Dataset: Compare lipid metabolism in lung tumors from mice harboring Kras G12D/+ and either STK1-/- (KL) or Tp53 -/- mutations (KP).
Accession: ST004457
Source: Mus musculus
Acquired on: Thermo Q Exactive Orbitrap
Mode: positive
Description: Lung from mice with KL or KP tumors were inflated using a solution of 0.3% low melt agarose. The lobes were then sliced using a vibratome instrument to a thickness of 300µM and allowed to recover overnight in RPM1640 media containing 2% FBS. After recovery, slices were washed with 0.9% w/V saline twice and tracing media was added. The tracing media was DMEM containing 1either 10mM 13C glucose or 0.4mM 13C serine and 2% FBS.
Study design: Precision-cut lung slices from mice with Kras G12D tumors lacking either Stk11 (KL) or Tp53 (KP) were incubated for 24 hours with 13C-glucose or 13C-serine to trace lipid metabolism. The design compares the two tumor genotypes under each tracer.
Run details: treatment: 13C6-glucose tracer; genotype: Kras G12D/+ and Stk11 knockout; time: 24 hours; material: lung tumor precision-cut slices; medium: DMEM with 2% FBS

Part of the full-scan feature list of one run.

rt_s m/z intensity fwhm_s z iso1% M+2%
795 718.609 2.2e6 6 1 55 -
796 745.621 2.1e6 5 1 41 -
796 776.672 1.2e6 5 - - -
796 793.688 6.1e6 5 1 42 41
796 801.714 6.0e6 5 1 63 88
796 799.709 5.1e6 5 1 62 -
796 689.582 4.0e6 7 1 47 36
796 797.701 3.9e6 4 1 46 -
796 805.729 3.5e6 5 1 59 65
796 850.667 2.6e6 5 - - -
796 540.535 1.3e6 4 - - -
796 815.760 1.3e6 3 1 65 -
796 682.634 1.2e6 4 - - -
796 785.617 1.2e6 8 1 47 -
796 828.646 1.0e6 5 - - -
796 819.774 9.9e5 3 - - -
797 801.685 5.3e6 5 1 50 -
797 810.682 9.7e6 5 1 44 10
797 1574.329 4.3e6 4 1 98 60
797 798.690 3.5e6 5 1 51 -
797 792.669 2.1e6 5 1 39 -
798 630.618 1.7e6 5 1 39 -
798 648.628 1.4e6 4 - - -
798 669.544 1.1e6 13 - - -
799 672.555 1.3e6 10 - - -
799 1547.244 2.3e6 7 - - -
799 1587.315 1.3e6 5 1 58 34
799 688.579 9.2e5 9 - - -
800 823.742 1.1e7 8 1 30 -
800 630.545 2.7e6 7 - - -
800 830.605 1.7e6 7 1 66 -
800 1546.234 9.9e5 8 - - -
800 829.735 4.0e6 16 - - -
800 802.533 9.9e5 9 - - -
801 1584.314 1.1e6 7 - - -
801 819.703 9.8e6 15 1 47 53
801 825.723 6.2e6 9 1 61 93
801 823.716 4.9e6 10 1 56 -
801 594.581 3.6e6 6 1 43 18
801 576.571 3.4e6 7 1 45 -
801 831.743 3.3e6 15 - - -
801 1548.249 2.3e6 7 1 48 -
801 1648.342 1.2e6 5 1 109 95
801 832.657 1.0e6 9 2 94 -
801 1545.228 9.7e5 6 - - -
802 830.741 2.0e6 15 - - -
802 1635.420 1.8e6 4 1 97 61
802 852.645 1.7e6 14 - - -
802 782.597 1.7e6 5 - - -
802 1593.266 1.5e6 6 1 74 60
802 1603.305 1.1e6 5 1 110 -
802 552.571 1.1e6 6 1 49 -
802 825.075 9.6e5 6 - - -
802 1573.257 9.4e5 7 1 115 78
802 825.068 1.1e6 5 - - -
803 618.545 4.9e6 6 1 39 -
803 793.643 2.5e6 8 - - -
803 1026.773 1.1e6 8 1 76 -
803 790.632 7.6e6 7 1 50 16
803 824.614 4.2e6 6 1 58 -
803 848.650 3.8e6 8 1 65 -
803 851.640 3.0e6 14 - - -
803 542.514 9.9e5 5 - - -
804 756.588 2.9e6 7 1 39 -
805 794.644 2.0e6 7 1 65 -
805 594.545 1.0e6 8 - - -
805 866.663 9.0e6 8 1 61 19
805 649.623 1.1e6 6 1 60 -
806 602.586 3.7e6 3 - - -
806 869.673 3.4e6 7 1 46 31
806 875.672 1.6e6 6 - - -
806 626.635 1.3e6 7 - - -
806 837.671 5.2e6 16 1 18 -
806 800.653 5.0e6 12 1 54 19
806 904.736 2.7e6 12 1 65 -
806 648.555 2.6e6 6 - - -
806 788.615 2.4e6 17 - - -
806 890.781 2.1e6 5 - - -
806 618.586 1.5e6 6 1 52 -
806 916.796 1.2e6 10 1 67 -
806 921.773 1.2e6 6 - - -
806 926.759 9.4e5 12 - - -
807 806.607 5.1e6 8 1 57 15
807 782.606 3.9e6 9 1 51 -
807 615.637 1.1e7 6 1 25 -
807 608.613 9.1e6 5 - - -
807 617.644 5.4e6 6 1 23 -
807 649.607 4.8e6 4 1 34 -
807 1163.013 4.3e6 5 1 65 -
807 606.545 3.9e6 5 1 34 -
807 902.790 3.5e6 13 1 33 -
807 584.564 2.7e6 6 1 49 -
807 861.764 2.1e6 14 1 55 -
807 619.651 1.9e6 6 - - -
807 592.590 1.7e6 4 1 55 -
807 588.577 1.6e6 3 - - -
807 1176.056 1.6e6 4 1 88 70
807 632.581 1.3e6 3 - - -
807 820.661 1.2e6 12 - - -
807 626.610 1.1e6 5 - - -
807 624.605 1.1e6 6 - - -
807 657.634 1.0e6 3 - - -
807 660.644 9.7e5 5 - - -
808 596.573 1.0e7 6 - - -
808 594.567 6.6e6 5 - - -
808 593.563 6.4e6 5 - - -
808 614.571 4.8e6 6 1 42 -
808 654.563 3.0e6 5 1 60 -
808 582.557 2.9e6 5 1 54 -
808 774.600 2.9e6 8 1 55 -
808 874.669 2.8e6 7 - - -
808 610.480 2.7e6 6 1 41 -
808 616.579 2.1e6 5 1 50 -
808 608.553 2.0e6 5 - - -
808 602.533 2.0e6 6 - - -
808 1158.057 1.9e6 4 1 62 -
808 612.566 1.7e6 4 - - -
808 1161.006 1.7e6 5 1 50 -
808 646.598 1.6e6 6 - - -
808 661.648 1.4e6 5 - - -
808 590.583 1.2e6 5 - - -
808 1183.079 1.1e6 5 - - -
808 664.596 1.1e6 3 - - -
808 582.607 9.2e6 5 1 17 -
808 584.613 3.1e6 5 - - -
808 624.555 1.9e6 7 1 51 -
808 838.630 1.5e6 10 1 45 -
808 610.559 1.3e6 6 - - -
808 756.551 1.3e6 13 - - -
808 651.553 1.3e6 5 - - -
808 1173.047 1.2e6 4 - - -
808 598.611 9.9e5 4 - - -
809 607.469 3.4e6 6 1 39 -
809 604.539 2.4e6 7 - - -
809 901.726 2.1e6 12 1 58 -
809 1174.049 1.8e6 5 1 65 -
809 833.749 1.7e6 14 - - -
809 832.745 1.3e6 15 - - -
809 531.516 1.1e6 5 - - -
809 627.566 1.1e6 6 - - -
810 1160.002 2.5e6 5 - - -
810 1166.022 2.0e6 5 1 71 -
810 513.506 1.4e6 5 - - -
810 523.540 1.2e6 3 - - -
810 797.720 1.0e6 4 1 77 -
810 788.542 9.7e5 13 - - -
810 512.502 1.8e6 6 - - -
810 786.682 1.8e6 5 - - -
810 518.523 1.6e6 5 - - -
810 539.543 1.6e6 4 - - -
810 645.544 1.4e6 7 - - -
810 522.536 1.3e6 4 - - -
810 538.540 1.3e6 5 - - -
810 530.513 1.2e6 5 - - -
811 549.487 4.5e6 7 1 34 -
811 819.658 2.9e6 9 - - -
811 517.520 2.8e6 5 - - -
811 778.691 2.5e6 25 - - -
811 519.526 2.3e6 6 - - -
811 521.533 1.7e6 5 - - -
811 520.529 1.6e6 5 - - -
811 537.537 1.5e6 5 - - -
811 540.547 1.5e6 4 - - -
811 758.604 1.3e6 8 - - -
811 835.758 1.3e6 11 - - -
811 515.512 1.3e6 6 1 50 -
811 730.351 1.2e6 4 - - -
811 864.837 1.2e6 21 - - -
811 533.524 1.1e6 5 - - -
811 535.529 1.9e6 5 - - -
811 723.684 1.4e6 6 - - -
812 1050.773 2.3e6 6 1 75 -
812 830.708 2.1e6 5 1 59 -
812 996.732 1.5e6 6 1 74 -
812 632.634 1.1e6 5 - - -
812 986.790 1.0e6 3 - - -
813 956.738 2.4e6 6 1 50 -
813 858.753 1.7e6 11 - - -
813 997.805 1.2e6 20 - - -
813 836.726 1.2e6 5 1 67 -
813 573.485 9.2e5 6 - - -
813 850.667 7.9e6 7 1 51 18
813 644.550 5.9e6 5 - - -
813 800.616 5.4e6 7 1 54 15
813 568.529 4.9e6 6 1 33 -
813 861.681 2.6e6 6 1 69 -
813 999.811 2.1e6 21 - - -
813 952.805 1.9e6 16 - - -
813 712.587 1.7e6 12 - - -
813 908.769 1.1e6 14 - - -
814 650.643 1.5e6 6 - - -
814 812.697 1.4e6 5 - - -
814 664.478 1.1e6 6 - - -
814 632.562 1.6e6 6 - - -
814 911.779 1.5e6 11 - - -
814 859.757 1.2e6 16 - - -
814 651.647 1.0e6 5 - - -
815 833.710 4.3e6 6 1 50 21
815 848.615 1.9e6 6 - - -
815 631.620 1.6e6 3 - - -
